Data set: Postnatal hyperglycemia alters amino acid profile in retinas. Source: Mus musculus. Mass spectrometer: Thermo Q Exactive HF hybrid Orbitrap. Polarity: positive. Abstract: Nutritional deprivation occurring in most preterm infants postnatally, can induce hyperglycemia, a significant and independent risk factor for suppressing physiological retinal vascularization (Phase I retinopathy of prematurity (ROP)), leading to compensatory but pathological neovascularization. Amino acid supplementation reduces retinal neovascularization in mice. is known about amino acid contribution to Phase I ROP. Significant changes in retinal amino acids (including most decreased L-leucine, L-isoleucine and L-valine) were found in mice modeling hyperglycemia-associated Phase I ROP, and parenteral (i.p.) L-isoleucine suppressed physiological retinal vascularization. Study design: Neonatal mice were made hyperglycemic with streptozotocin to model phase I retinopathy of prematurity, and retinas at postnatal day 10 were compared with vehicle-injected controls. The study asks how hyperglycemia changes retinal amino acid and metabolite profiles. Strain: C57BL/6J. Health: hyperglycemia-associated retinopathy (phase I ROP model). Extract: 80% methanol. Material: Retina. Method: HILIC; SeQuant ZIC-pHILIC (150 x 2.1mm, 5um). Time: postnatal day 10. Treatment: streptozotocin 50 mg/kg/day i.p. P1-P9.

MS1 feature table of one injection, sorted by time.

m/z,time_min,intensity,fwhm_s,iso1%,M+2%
323.2061,3.08,1.6e5,11,-,-
217.1182,3.08,1.1e5,8,-,-
343.2951,3.08,8.2e4,14,-,-
228.1049,3.08,6.3e4,10,-,-
277.1542,3.08,4.4e4,7,-,-
305.1528,3.08,4.3e4,6,-,-
154.1226,3.08,4.2e4,20,-,-
81.0454,3.08,4.2e4,8,-,-
262.2009,3.08,3.8e4,10,-,-
173.1106,3.10,2.4e5,10,-,-
281.0443,3.10,1.7e5,12,-,-
115.0757,3.10,1.2e5,12,-,-
187.1326,3.10,8.1e4,10,-,-
211.1228,3.10,7.4e4,12,-,-
412.3055,3.10,7.0e4,14,-,-
207.1128,3.10,5.6e4,9,-,-
325.1213,3.10,5.5e4,9,-,-
165.1023,3.10,3.7e4,8,-,-
179.0637,3.13,4.0e5,13,-,-
227.1275,3.13,1.2e5,16,-,-
122.0966,3.13,1.2e5,10,-,-
154.0974,3.13,1.2e5,10,-,-
117.0913,3.13,1.2e5,10,-,-
126.0915,3.13,7.8e4,13,-,-
171.0588,3.13,7.1e4,9,-,-
182.0811,3.13,6.4e4,11,-,-
371.2276,3.13,6.2e4,10,-,-
142.1227,3.13,6.1e4,22,-,-
284.2064,3.13,6.1e4,11,-,-
276.1802,3.13,5.7e4,15,-,-
279.1699,3.13,4.6e4,10,-,-
157.1224,3.13,4.0e4,15,-,-
99.0922,3.15,4.7e5,8,-,-
533.3257,3.15,3.7e5,13,24,-
136.0870,3.15,2.4e5,10,-,-
131.1180,3.15,2.1e5,9,-,-
209.1171,3.15,1.9e5,11,-,-
164.0739,3.15,1.7e5,10,-,-
224.1279,3.15,1.7e5,8,-,-
223.1538,3.15,1.5e5,8,-,-
402.2055,3.15,1.3e5,14,-,-
134.0965,3.15,1.2e5,8,-,-
188.1642,3.15,9.8e4,18,-,-
371.2537,3.15,9.4e4,10,-,-
224.0737,3.15,8.4e4,9,-,-
186.0947,3.15,5.4e4,7,-,-
256.0964,3.15,4.9e4,7,-,-
114.0553,3.15,4.2e4,10,-,-
267.1800,3.17,1.6e5,11,-,-
145.0429,3.17,8.3e4,7,-,-
220.1541,3.17,7.8e4,12,-,-
211.1441,3.17,7.2e4,15,-,-
247.1536,3.17,4.9e4,9,-,-
388.3054,3.20,1.3e5,13,24,-
187.1077,3.20,1.3e5,8,-,-
142.0976,3.20,1.2e5,8,-,-
184.1080,3.20,1.1e5,7,-,-
327.2010,3.20,1.1e5,10,-,-
248.1278,3.20,1.1e5,10,-,-
151.1230,3.20,9.5e4,10,-,-
232.1541,3.20,9.0e4,13,-,-
403.7055,3.20,8.8e4,12,-,-
306.1366,3.20,7.9e4,10,-,-
203.1388,3.20,7.4e4,10,-,-
174.0583,3.20,7.2e4,8,-,-
289.1577,3.20,7.0e4,6,-,-
326.2171,3.20,7.0e4,8,-,-
257.1492,3.20,4.6e4,18,-,-
270.1907,3.20,4.3e4,6,-,-
292.2114,3.20,3.9e4,14,-,-
376.1290,3.20,3.8e4,8,-,-
230.1749,3.22,4.9e5,7,10,-
262.1646,3.22,3.4e5,11,-,-
212.1643,3.22,2.7e5,9,-,-
190.1436,3.22,1.6e5,10,-,-
386.2899,3.22,1.6e5,12,22,-
158.1175,3.22,1.2e5,16,-,-
245.1857,3.22,9.1e4,10,-,-
383.7340,3.22,8.0e4,14,-,-
229.1004,3.22,7.8e4,7,-,-
201.1342,3.22,5.7e4,7,-,-
328.2479,3.22,5.0e4,7,-,-
169.1335,3.22,5.0e4,18,-,-
309.1904,3.22,4.5e4,7,-,-
316.2479,3.25,4.6e5,11,17,-
283.1748,3.25,3.2e5,9,-,-
215.1389,3.25,3.1e5,9,-,-
384.2742,3.25,1.6e5,11,-,-
177.1121,3.25,1.5e5,9,-,-
255.0253,3.25,1.2e5,9,-,-
215.1278,3.25,1.2e5,9,-,-
233.1381,3.25,1.1e5,6,-,-
111.1173,3.25,9.6e4,7,-,-
213.1485,3.25,8.3e4,9,-,-
188.0739,3.25,6.2e4,6,-,-
453.3432,3.25,5.9e4,9,-,-
212.1392,3.25,5.9e4,6,-,-
303.1353,3.25,5.9e4,7,-,-
198.1123,3.25,5.2e4,18,-,-
320.1619,3.25,4.6e4,7,-,-
